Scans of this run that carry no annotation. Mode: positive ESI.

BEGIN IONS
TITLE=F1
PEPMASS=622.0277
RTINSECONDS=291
188.1013 18
216.9940 19
294.9222 14
349.9783 16
350.9525 15
351.0423 12
389.0001 18
407.9645 17
428.9735 16
437.2777 14
455.9894 12
456.9595 16
475.9955 15
477.9819 12
481.2389 15
543.0012 13
605.3983 16
622.0325 100
END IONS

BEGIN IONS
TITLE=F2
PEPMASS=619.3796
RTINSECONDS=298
175.1009 100
177.1112 94
221.1388 74
305.1620 85
370.2673 62
371.0632 60
415.4032 71
437.2409 77
438.2355 53
444.8221 61
469.4954 54
482.2815 81
525.2786 69
527.9488 68
529.7599 75
551.3345 69
583.9864 54
599.1387 60
END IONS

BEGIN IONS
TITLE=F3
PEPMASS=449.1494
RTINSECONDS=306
207.0363 8
258.0590 7
260.9905 8
274.9795 12
282.9626 15
298.0551 7
310.0086 9
316.9944 12
329.1872 9
331.1363 7
337.0253 100
339.0288 13
357.0424 10
384.9761 7
393.0869 44
394.0915 17
413.0379 8
435.0433 9
END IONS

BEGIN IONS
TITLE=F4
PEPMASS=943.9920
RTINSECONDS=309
442.4696 13
456.2709 10
590.5209 12
597.1660 12
604.9664 10
611.9438 15
660.0534 13
682.6257 12
692.1201 15
705.1517 14
714.8909 12
745.8947 12
782.9355 12
799.8295 17
804.9081 15
816.4314 11
831.8439 13
943.9934 100
END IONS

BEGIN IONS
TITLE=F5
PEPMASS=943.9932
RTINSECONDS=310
250.1757 11
259.1608 9
312.1834 9
376.7826 9
553.2350 9
570.5563 8
597.3655 8
600.5498 10
604.7428 9
651.2558 8
661.4724 10
685.0175 7
697.9551 8
709.8969 9
768.8913 11
798.1804 10
884.9446 13
943.9891 100
END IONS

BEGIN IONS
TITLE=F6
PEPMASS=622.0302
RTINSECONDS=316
191.0345 12
266.8281 16
294.0464 14
312.7439 12
322.0788 14
344.9706 14
350.9361 13
353.9494 16
360.9965 10
412.0274 10
412.7513 10
429.2092 11
453.0025 21
459.9101 14
472.8607 10
540.0007 39
544.0539 14
622.0235 100
END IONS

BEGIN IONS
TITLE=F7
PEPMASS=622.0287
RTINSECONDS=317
211.8531 18
286.1599 15
324.1319 14
338.1693 15
357.0352 13
384.9930 19
428.7563 14
429.8912 17
450.7772 16
451.9887 18
470.8967 13
479.3473 15
531.2208 14
539.0249 15
541.0071 14
560.0309 14
563.0742 18
622.0310 100
END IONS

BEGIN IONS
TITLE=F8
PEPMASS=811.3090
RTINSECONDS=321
268.2363 11
297.1459 12
346.8554 14
359.9870 11
369.0365 9
390.2168 9
425.1360 100
426.1357 30
427.1349 14
477.7747 7
513.3302 7
563.4832 11
584.8312 8
585.4102 9
608.0931 8
637.1299 8
657.1443 9
707.0495 8
END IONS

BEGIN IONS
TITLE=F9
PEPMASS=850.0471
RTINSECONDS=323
340.2263 16
356.7324 13
496.7983 13
548.9666 14
618.4811 15
628.9421 20
644.7699 13
667.7964 15
674.6013 17
727.9258 24
733.1102 14
743.0193 14
748.9660 19
790.0012 18
808.0003 100
808.9784 21
810.0030 14
814.7526 16
END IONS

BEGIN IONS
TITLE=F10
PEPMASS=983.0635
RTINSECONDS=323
453.8519 18
494.8033 11
499.0947 11
520.7480 17
566.7560 17
575.4814 17
672.6276 11
697.9199 18
740.6458 12
760.9831 12
778.6898 13
811.5181 15
826.9089 10
870.9693 10
889.3367 10
922.0129 100
944.0021 10
976.6064 12
END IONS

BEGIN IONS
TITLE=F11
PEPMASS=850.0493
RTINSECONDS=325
256.9572 18
262.0727 10
311.1497 11
458.8656 10
556.9388 12
593.1552 17
596.2715 14
622.6757 11
634.7288 11
647.0229 9
682.9836 10
694.9722 12
704.1893 10
776.7898 11
803.6454 12
807.9979 100
808.9889 17
810.0204 18
END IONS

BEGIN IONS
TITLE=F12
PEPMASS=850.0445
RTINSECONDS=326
223.1081 13
299.2783 20
348.0781 16
383.0180 17
408.0635 16
421.0393 14
503.2477 13
568.6381 14
582.9698 14
604.9319 13
632.8055 15
635.7063 16
654.8615 15
662.9929 19
749.0215 13
808.0005 100
809.0040 47
809.2834 14
END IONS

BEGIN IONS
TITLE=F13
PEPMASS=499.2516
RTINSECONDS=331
194.9914 10
206.9435 8
237.1449 10
251.9182 10
261.2548 11
267.7970 9
310.9724 9
316.8923 8
326.8765 10
371.2094 10
377.0140 7
380.9196 9
384.9084 8
431.9450 8
441.9458 14
450.0624 8
461.8800 7
499.2545 100
END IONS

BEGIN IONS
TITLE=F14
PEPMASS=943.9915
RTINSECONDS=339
344.8848 12
456.7934 13
504.9308 12
540.9389 26
550.8328 16
593.9637 12
601.0511 16
603.5239 13
608.1045 12
616.3775 16
679.9984 14
707.2759 13
728.4315 16
821.0658 14
823.9272 13
856.0350 18
887.2934 15
943.9974 100
END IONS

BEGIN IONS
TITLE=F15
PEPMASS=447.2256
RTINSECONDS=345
175.0186 23
230.9804 12
232.9603 9
249.9652 13
250.0314 12
259.0107 12
275.0666 10
285.1792 10
299.0612 15
324.9861 11
331.1299 100
331.9115 15
332.1311 11
355.2505 11
374.1408 7
398.1770 7
409.1976 15
413.1479 8
END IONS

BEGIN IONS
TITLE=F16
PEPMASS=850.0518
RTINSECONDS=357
299.0557 9
309.1727 13
355.2157 10
382.9951 16
395.9307 17
425.0269 14
437.1832 8
476.1813 8
519.9213 9
530.1351 9
604.8524 9
608.2474 9
652.6664 9
678.1246 8
685.3752 9
765.0850 8
807.9965 100
808.9939 38
END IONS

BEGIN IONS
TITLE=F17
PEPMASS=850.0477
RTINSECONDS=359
244.8514 9
339.0294 8
428.7999 8
472.1755 8
577.0312 9
589.5021 10
642.0587 10
647.2295 9
648.1978 11
655.9559 11
656.8637 8
697.9482 10
741.8937 13
777.1967 10
805.2881 8
808.0018 100
809.0049 16
848.4185 8
END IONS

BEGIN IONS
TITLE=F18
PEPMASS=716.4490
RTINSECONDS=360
179.1395 9
209.1276 9
302.1385 11
332.7100 7
453.0346 9
457.9152 9
500.2716 9
573.6210 8
621.3920 19
621.4289 10
654.3004 9
663.4283 14
680.4248 60
681.4351 21
684.2240 9
698.4374 100
699.4408 38
700.4407 21
END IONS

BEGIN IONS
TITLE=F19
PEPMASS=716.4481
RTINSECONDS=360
192.9503 9
199.1514 7
225.1304 6
253.1949 7
292.2474 8
322.0932 7
434.8563 7
441.5123 6
544.0321 6
584.7244 5
603.4114 7
622.3721 6
662.4662 6
680.4322 49
681.4361 18
698.4398 100
699.4365 41
700.4467 12
END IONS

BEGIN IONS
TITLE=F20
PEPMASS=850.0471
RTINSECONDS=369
301.1284 9
374.1615 10
438.1640 12
481.0534 10
537.1920 10
571.0364 9
597.0168 9
597.8859 11
608.1302 9
620.4083 11
641.0929 14
691.0547 12
698.1274 10
788.8508 16
807.9963 100
808.0521 16
808.9934 9
821.4168 9
END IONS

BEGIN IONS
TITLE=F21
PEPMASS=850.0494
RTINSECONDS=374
339.3341 9
365.0605 11
421.1586 13
533.1971 15
541.2349 14
547.0773 10
662.3556 10
675.9835 14
698.0559 12
731.2004 10
732.9362 10
733.0240 10
734.6920 11
764.2489 10
766.0115 13
808.0090 100
814.4615 10
831.1748 10
END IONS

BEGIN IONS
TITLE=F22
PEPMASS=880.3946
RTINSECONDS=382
331.2037 12
453.0932 14
461.0322 13
501.1022 14
516.1185 15
547.2313 11
559.1044 12
568.8578 11
585.6685 11
597.7249 11
683.3217 12
692.9940 14
764.3588 11
766.1464 13
801.1141 11
820.3838 53
821.3795 15
880.3901 100
END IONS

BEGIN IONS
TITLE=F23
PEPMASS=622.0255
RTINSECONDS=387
224.9160 13
338.8771 8
352.8682 7
415.9825 13
416.9737 7
423.0698 14
451.2692 7
471.7317 8
481.1450 7
487.9005 10
491.0154 8
511.7745 17
539.9934 8
540.0291 7
551.9810 8
580.9569 7
593.8685 12
622.0257 100
END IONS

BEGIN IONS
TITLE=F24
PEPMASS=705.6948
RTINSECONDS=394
336.3289 12
351.1855 4
353.3538 100
354.3545 17
470.8157 4
477.2380 5
508.8434 5
556.6393 5
561.4963 5
625.7469 5
END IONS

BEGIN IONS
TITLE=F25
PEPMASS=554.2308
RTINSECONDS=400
256.1289 12
275.0445 14
299.0620 11
301.1993 11
334.9671 10
342.3495 20
353.1401 9
411.0769 16
437.1982 19
444.1699 11
457.1971 37
475.2084 100
475.9979 9
476.2122 17
477.0509 10
493.2055 17
493.3046 9
496.1381 14
END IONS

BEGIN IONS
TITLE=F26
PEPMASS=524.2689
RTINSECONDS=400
167.9891 18
188.0994 10
234.9844 11
243.1730 13
287.9580 10
316.1055 8
335.1911 9
341.0939 9
341.3421 10
380.2873 8
398.0581 8
411.9500 8
463.2197 100
464.2292 14
465.2304 19
472.2046 11
481.2271 16
524.2673 35
END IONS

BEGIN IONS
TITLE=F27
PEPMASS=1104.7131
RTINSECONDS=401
333.1623 11
378.7357 18
443.3940 13
551.5021 18
664.6043 11
682.6325 100
683.6326 65
684.6254 14
696.3895 12
700.6509 12
726.0830 13
772.1287 13
826.6007 14
838.9237 12
941.3311 12
962.7538 14
994.5032 12
1004.1412 15
END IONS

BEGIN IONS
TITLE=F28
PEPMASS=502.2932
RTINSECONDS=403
268.8140 46
271.0442 40
274.0401 22
292.9284 62
297.0424 51
328.8930 32
353.1820 49
370.9983 69
375.1384 51
386.8646 32
440.1984 35
459.2466 100
460.2528 34
475.1814 37
497.9226 28
500.2895 78
END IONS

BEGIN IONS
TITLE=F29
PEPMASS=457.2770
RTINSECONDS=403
180.9723 5
190.0985 7
191.0789 7
278.8976 4
284.0362 7
286.1975 8
290.0813 7
300.9153 5
314.2660 5
314.8727 6
337.2060 4
342.1334 7
381.2106 5
385.9326 6
415.0630 6
416.1528 5
455.2956 5
457.2762 100
END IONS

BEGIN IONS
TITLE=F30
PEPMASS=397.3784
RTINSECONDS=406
175.1058 16
217.0502 13
267.2657 17
282.2443 15
306.2662 18
312.8539 27
315.1765 19
320.8636 13
325.1655 11
334.3705 11
337.1943 16
362.3405 18
363.3598 8
367.1466 10
379.3046 25
380.3549 54
383.2226 13
397.3799 100
END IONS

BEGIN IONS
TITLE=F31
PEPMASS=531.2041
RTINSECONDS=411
285.1043 13
288.1293 11
303.1246 34
319.0415 17
320.1696 11
332.2496 13
342.8301 12
363.2184 20
365.1360 13
378.7083 12
405.3198 13
413.1468 41
419.1992 18
429.0846 14
495.2212 100
495.2728 21
496.2245 16
529.3741 13
END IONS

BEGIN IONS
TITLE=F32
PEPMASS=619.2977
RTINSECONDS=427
191.0273 8
252.1949 9
253.1943 11
275.0594 9
303.2091 9
333.1973 8
365.2426 13
378.0020 8
378.7150 8
414.9694 12
426.2557 8
443.2307 8
483.3505 11
551.4592 9
558.0259 9
600.3047 8
617.5851 9
619.2984 100
END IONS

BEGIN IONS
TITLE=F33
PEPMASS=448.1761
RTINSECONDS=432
214.8851 12
289.9512 14
301.0872 14
314.8289 11
346.2103 8
348.8995 10
371.0454 9
375.1770 9
404.1925 30
405.1976 21
406.1881 13
410.1476 13
411.2224 13
412.3220 5
431.1285 15
433.1387 10
448.1799 100
END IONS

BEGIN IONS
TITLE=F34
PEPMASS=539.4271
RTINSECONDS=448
194.9132 11
211.9930 9
237.1118 11
257.1175 9
281.2119 100
282.2159 34
299.0597 7
324.7743 8
324.9054 11
324.9951 7
327.0882 12
328.8207 7
357.1996 7
385.1541 10
423.2843 11
474.3748 7
475.1470 7
523.2916 11
END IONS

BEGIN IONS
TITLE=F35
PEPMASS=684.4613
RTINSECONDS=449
589.3958 5
648.4358 35
649.4435 12
666.4490 100
667.4493 41
668.4473 13
END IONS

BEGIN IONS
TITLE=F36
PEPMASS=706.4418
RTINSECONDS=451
263.0135 3
355.2873 4
376.2413 5
379.9427 2
583.4294 17
584.4341 8
585.4310 3
597.2687 2
628.2052 2
629.4002 5
630.4024 6
631.3927 3
647.4053 4
648.4388 2
649.4177 2
688.4296 21
689.4305 11
706.4387 100
END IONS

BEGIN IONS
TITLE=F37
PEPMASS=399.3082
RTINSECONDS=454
308.0338 10
319.2420 11
323.1865 13
329.1087 5
341.1794 6
341.4026 9
343.2186 16
357.1449 7
358.9133 8
369.1860 6
375.1638 8
380.3440 6
396.2629 11
397.3603 9
399.3094 100
END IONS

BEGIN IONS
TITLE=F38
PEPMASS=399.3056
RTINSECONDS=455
262.9843 10
279.1692 12
297.2378 18
323.0658 13
337.1091 10
337.2049 10
343.2230 27
344.9155 4
359.2042 20
369.1776 10
378.2007 7
384.3300 9
387.1850 11
393.1689 12
399.3050 100
END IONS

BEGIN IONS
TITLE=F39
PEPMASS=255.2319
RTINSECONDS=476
182.0990 100
199.1637 67
END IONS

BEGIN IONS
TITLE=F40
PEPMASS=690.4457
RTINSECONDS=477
211.1313 10
212.1407 4
229.1389 3
230.1404 3
440.2635 4
442.2675 3
453.2415 3
549.4911 12
550.4819 5
551.4957 3
567.4285 18
568.4395 5
613.3968 7
631.4033 15
672.4447 19
673.4464 10
674.4388 4
690.4464 100
END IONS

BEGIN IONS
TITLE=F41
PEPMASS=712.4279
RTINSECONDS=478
635.3760 6
653.3973 4
708.3985 50
709.4011 100
710.4052 19
712.4259 23
END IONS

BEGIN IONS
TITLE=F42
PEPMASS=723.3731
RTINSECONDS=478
198.8685 11
319.2220 13
320.9715 19
341.0369 14
349.2162 14
393.3016 14
439.0939 17
549.4826 11
564.3821 14
579.5209 12
595.1381 14
601.8527 14
633.4554 11
642.2637 13
661.4340 12
675.3853 13
686.9803 11
723.3705 100
END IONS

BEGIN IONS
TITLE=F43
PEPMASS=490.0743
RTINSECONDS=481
186.0781 12
227.0608 10
227.1130 15
229.0789 100
229.1130 14
230.0813 22
231.0891 11
231.1717 10
245.1372 11
246.0800 10
260.0956 46
262.0304 10
291.0641 25
323.0942 38
375.2270 14
406.1328 12
488.4762 9
488.5177 12
END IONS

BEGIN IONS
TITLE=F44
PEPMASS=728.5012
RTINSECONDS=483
185.9605 8
191.1744 7
225.1162 7
250.1366 10
280.1722 8
281.1063 7
311.2834 7
326.9602 8
341.1400 11
433.2546 8
473.2474 9
474.4299 7
509.2193 7
537.2436 7
546.0375 7
668.2654 8
670.3480 7
728.5086 100
END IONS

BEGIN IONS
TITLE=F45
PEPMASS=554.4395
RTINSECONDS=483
207.0525 10
214.1248 9
217.0837 10
224.0672 12
253.9264 11
274.0177 11
283.2648 28
283.3009 11
289.9266 11
315.1701 10
317.2444 12
333.2464 11
340.3234 100
366.8486 9
383.2477 13
453.3076 10
510.3503 10
522.4121 13
END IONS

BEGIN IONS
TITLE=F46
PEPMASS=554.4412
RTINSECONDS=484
186.1391 7
272.9390 8
283.2571 21
284.2606 19
300.2885 7
308.7547 6
319.3126 10
340.3159 100
340.3565 9
365.0020 7
366.3458 14
367.3422 6
371.2331 8
409.2062 6
446.9882 8
495.3103 8
537.0746 7
552.2194 6
END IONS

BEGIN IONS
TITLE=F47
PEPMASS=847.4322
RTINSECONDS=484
184.0739 11
209.1152 8
261.2570 6
314.0819 8
340.3257 7
395.2447 6
419.4037 7
427.1750 8
440.0258 6
448.7725 8
500.3276 7
524.9451 8
650.3310 8
720.2800 10
728.5120 9
807.9861 29
809.3904 9
847.4351 100
END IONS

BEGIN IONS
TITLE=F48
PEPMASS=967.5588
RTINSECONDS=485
183.0739 11
211.1325 8
217.1661 8
281.2596 8
314.8889 8
330.1125 7
544.8178 7
558.3876 8
578.3072 7
656.8359 7
705.6040 7
728.9471 11
794.4893 7
852.4215 7
871.3578 8
894.4435 7
955.0533 7
967.5593 100
END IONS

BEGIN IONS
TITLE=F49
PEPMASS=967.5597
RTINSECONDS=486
201.1168 12
211.1306 14
281.1307 9
335.3097 11
399.2379 12
400.2476 10
407.3001 9
459.3464 9
549.4837 11
559.0029 11
644.2795 11
662.5030 10
698.9259 11
708.4583 10
734.4684 16
816.5220 10
965.7999 11
967.5715 100
END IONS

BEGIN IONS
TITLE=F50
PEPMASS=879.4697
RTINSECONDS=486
184.0808 14
213.1595 11
313.2644 8
329.1705 9
360.2525 9
458.1896 11
465.1612 8
475.2030 8
502.9856 9
509.2713 8
560.2849 8
566.5201 8
598.7953 10
601.5095 9
696.3826 8
720.4578 10
746.1431 9
879.4716 100
END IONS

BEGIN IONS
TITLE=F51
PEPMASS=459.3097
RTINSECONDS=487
191.0007 9
224.9224 4
228.0998 12
248.1575 9
325.3042 10
339.1372 10
354.9183 6
371.2415 7
376.1051 7
379.1647 9
397.2298 7
419.1769 7
437.1618 8
453.7229 7
457.2240 9
459.3073 100
END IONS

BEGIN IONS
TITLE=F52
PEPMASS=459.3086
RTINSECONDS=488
215.8642 10
218.1062 7
260.1180 6
296.1508 9
299.1672 7
343.2277 8
345.2214 8
377.3271 7
389.2556 4
443.4102 4
449.7078 3
456.3087 8
457.2065 6
457.2806 5
457.3374 9
459.3061 100
END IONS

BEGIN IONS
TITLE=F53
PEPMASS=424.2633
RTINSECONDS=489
177.1329 6
216.1886 4
224.1128 10
225.1296 14
226.1287 11
251.1429 100
252.1452 16
255.2137 4
287.1801 5
288.1382 5
301.1594 21
329.1902 9
330.1910 8
337.1002 5
337.3514 4
422.3814 5
END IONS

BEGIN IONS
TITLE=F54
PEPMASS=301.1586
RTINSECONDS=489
179.0874 7
180.0885 8
181.0641 24
187.0569 9
189.0699 6
190.0760 10
194.0710 20
195.0831 17
204.1794 7
206.1063 8
208.0875 15
209.0975 5
223.1116 100
224.1126 30
230.0969 7
260.0730 7
286.1296 6
301.1579 11
END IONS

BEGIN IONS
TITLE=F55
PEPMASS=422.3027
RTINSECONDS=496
225.1344 5
229.1550 6
241.2023 4
251.1403 8
275.1135 6
275.1389 6
291.1266 3
301.1570 6
309.1278 5
310.0529 5
357.2358 4
366.1986 4
369.3203 6
404.2911 16
405.2918 9
405.3228 3
405.4644 4
422.3038 100
END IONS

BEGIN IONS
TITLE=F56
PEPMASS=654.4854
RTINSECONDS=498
616.4377 5
618.4670 100
619.4672 34
620.4647 11
636.4755 54
637.4819 34
END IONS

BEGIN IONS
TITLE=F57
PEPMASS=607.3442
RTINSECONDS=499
181.1191 4
197.1179 2
253.1095 2
261.0892 3
262.8717 3
304.1592 3
332.2301 2
381.2787 2
409.6567 3
435.1562 3
435.2088 5
435.2766 3
438.0693 3
488.3486 2
526.3834 4
550.3749 2
604.4018 4
607.3441 100
END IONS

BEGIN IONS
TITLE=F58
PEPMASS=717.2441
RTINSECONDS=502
184.1511 8
196.0042 9
267.1732 8
280.2652 10
283.2687 31
284.2633 14
285.2753 7
302.1715 9
465.2986 8
575.5006 100
576.5068 24
577.5106 14
581.2442 14
659.2848 67
660.2908 28
660.3522 8
714.4365 12
715.4296 15
END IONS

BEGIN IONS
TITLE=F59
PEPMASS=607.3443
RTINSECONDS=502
234.1600 4
242.1000 4
262.1561 5
307.2617 4
335.2162 4
377.1980 5
379.1751 11
384.2255 4
388.2883 6
435.1942 14
536.3072 6
548.3650 5
549.3680 5
551.2650 4
572.2653 3
604.4136 5
604.4443 3
607.3481 100
END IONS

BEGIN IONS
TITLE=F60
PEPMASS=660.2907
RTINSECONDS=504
203.1082 10
314.8200 10
413.2615 10
505.1990 11
523.4608 11
551.3700 12
585.2524 13
598.3682 11
620.4584 14
620.4899 11
624.4971 10
641.6028 13
655.9330 10
657.1923 17
657.5142 11
658.2703 11
658.4156 14
660.2897 100
END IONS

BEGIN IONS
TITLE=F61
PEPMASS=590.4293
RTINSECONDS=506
262.1591 22
264.9828 20
305.2314 20
324.2371 18
332.2148 22
336.2070 17
337.1014 22
354.0480 23
470.3241 17
530.3444 43
531.3355 18
534.3010 22
569.5255 41
571.5328 26
572.1642 20
587.4159 72
588.3527 28
588.4118 100
END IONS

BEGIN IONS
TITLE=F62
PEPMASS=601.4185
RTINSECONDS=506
193.1378 35
219.0980 36
263.0891 31
279.1159 32
301.1276 26
367.2669 26
375.0363 29
389.2502 60
414.7602 28
418.2325 36
432.8873 38
447.2873 100
491.2670 28
505.3390 60
543.3704 76
543.4086 37
547.3080 30
562.8643 30
END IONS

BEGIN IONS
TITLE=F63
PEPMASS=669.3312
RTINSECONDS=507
181.0268 25
189.0320 35
227.0434 30
257.0568 14
283.1014 17
313.1212 46
369.1828 95
371.1869 14
557.2054 76
613.2675 53
614.2711 25
633.4416 13
634.4561 47
635.4600 31
650.4542 49
652.4659 100
653.4715 14
669.3322 35
END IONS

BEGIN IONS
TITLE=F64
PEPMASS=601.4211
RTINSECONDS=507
186.1243 34
246.1051 43
268.9542 33
313.1956 55
326.2093 41
331.1997 32
332.2046 33
350.9176 41
368.2212 47
371.2408 67
409.2611 36
447.2867 45
448.2995 41
487.3404 40
491.2688 36
506.4639 37
543.3845 100
583.3105 33
END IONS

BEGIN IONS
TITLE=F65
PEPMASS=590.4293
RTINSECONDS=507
260.1291 15
309.2314 11
322.2509 11
323.1995 12
415.2754 17
475.2886 14
478.2477 26
479.2401 11
528.3311 24
530.3439 24
531.3436 26
569.5313 100
570.5366 60
571.5161 15
587.4094 32
588.3483 16
588.4000 18
588.5539 16
END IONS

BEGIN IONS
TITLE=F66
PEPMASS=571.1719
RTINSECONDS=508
194.1317 12
199.1525 12
210.1312 13
224.1443 12
246.1195 11
290.2133 11
313.2022 18
314.2709 13
331.2161 31
335.2113 14
335.2492 11
372.1327 12
375.2033 11
505.3336 10
551.4958 12
569.5327 100
569.5845 14
571.1705 56
END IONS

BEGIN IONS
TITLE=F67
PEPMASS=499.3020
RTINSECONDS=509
177.1298 3
183.0622 2
185.1160 3
206.1196 5
209.1216 4
223.0944 3
236.1264 4
317.2159 2
328.1130 4
335.2158 4
336.2227 3
391.8054 2
408.2976 2
496.3911 4
496.5549 2
497.1704 3
497.3356 3
499.3022 100
END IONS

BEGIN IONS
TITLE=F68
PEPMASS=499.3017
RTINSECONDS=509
199.9697 3
212.1196 4
219.1116 3
246.1530 3
248.1973 3
319.2585 5
335.2218 21
335.3993 5
336.3524 3
343.2048 3
367.3558 4
400.7998 3
439.1891 3
442.2901 3
442.7981 6
462.5034 3
496.3564 3
499.3052 100
END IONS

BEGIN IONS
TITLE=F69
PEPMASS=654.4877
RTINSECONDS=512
224.0499 7
266.2533 5
268.2661 6
291.0448 5
292.1196 6
309.2775 100
310.2817 22
395.7626 5
430.2979 5
497.7822 6
573.3654 7
618.4648 81
619.4673 18
620.4711 8
630.5959 5
636.4726 27
637.4763 13
638.4855 7
END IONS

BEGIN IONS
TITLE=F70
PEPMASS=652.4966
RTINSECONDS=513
231.1134 7
300.2841 7
309.2792 100
310.2757 8
366.3550 6
471.4404 8
509.4550 7
511.4648 9
572.3978 6
585.2988 7
594.3859 6
618.4620 49
619.4809 9
620.4666 7
620.4958 7
636.4677 16
636.5200 11
637.4807 6
END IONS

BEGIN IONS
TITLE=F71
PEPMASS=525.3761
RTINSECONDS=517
217.1420 9
235.1169 10
251.2069 10
282.1357 10
288.9853 7
291.2213 7
298.1339 11
298.2220 8
362.2694 10
412.1969 7
464.3256 6
468.1564 11
469.2060 6
501.2377 9
506.5374 10
523.3238 18
523.4976 7
525.3759 100
END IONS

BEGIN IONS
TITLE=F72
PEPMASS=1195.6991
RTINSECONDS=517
233.2224 20
468.3296 18
548.8037 17
603.5453 21
662.0177 16
669.1284 21
731.5057 16
742.6951 22
748.4243 15
765.3126 15
774.9278 15
795.6360 16
892.6786 22
909.5016 18
1190.8986 16
1192.6998 16
1193.7526 17
1195.6946 100
END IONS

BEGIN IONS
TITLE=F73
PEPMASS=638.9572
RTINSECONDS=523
191.1844 69
204.1838 67
242.1656 56
253.0956 68
285.1410 72
303.1598 100
306.1244 58
310.2842 69
333.2062 97
351.2460 92
389.2547 78
389.2754 91
447.2980 58
494.3697 82
563.3588 63
601.3649 84
636.3922 58
637.2990 69
END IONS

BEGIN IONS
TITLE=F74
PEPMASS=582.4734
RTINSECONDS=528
208.9798 11
211.0612 14
311.2981 42
312.1001 8
312.2962 16
327.2809 9
334.9661 7
335.1839 15
355.0141 9
364.1598 11
368.3531 100
369.3557 29
394.3799 13
395.3742 10
450.4277 8
490.3697 11
551.3855 13
579.4470 8
END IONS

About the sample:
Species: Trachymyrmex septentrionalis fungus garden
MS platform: maXis
Study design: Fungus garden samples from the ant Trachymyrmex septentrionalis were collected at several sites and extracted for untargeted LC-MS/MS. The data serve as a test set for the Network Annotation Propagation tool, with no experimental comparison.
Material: fungus garden
Method: C18 reversed phase, ESI, maXis Q-TOF
Extract: dichloromethane/methanol
Title: NSF T septentrionalis Fungus Gardens Extracts 01
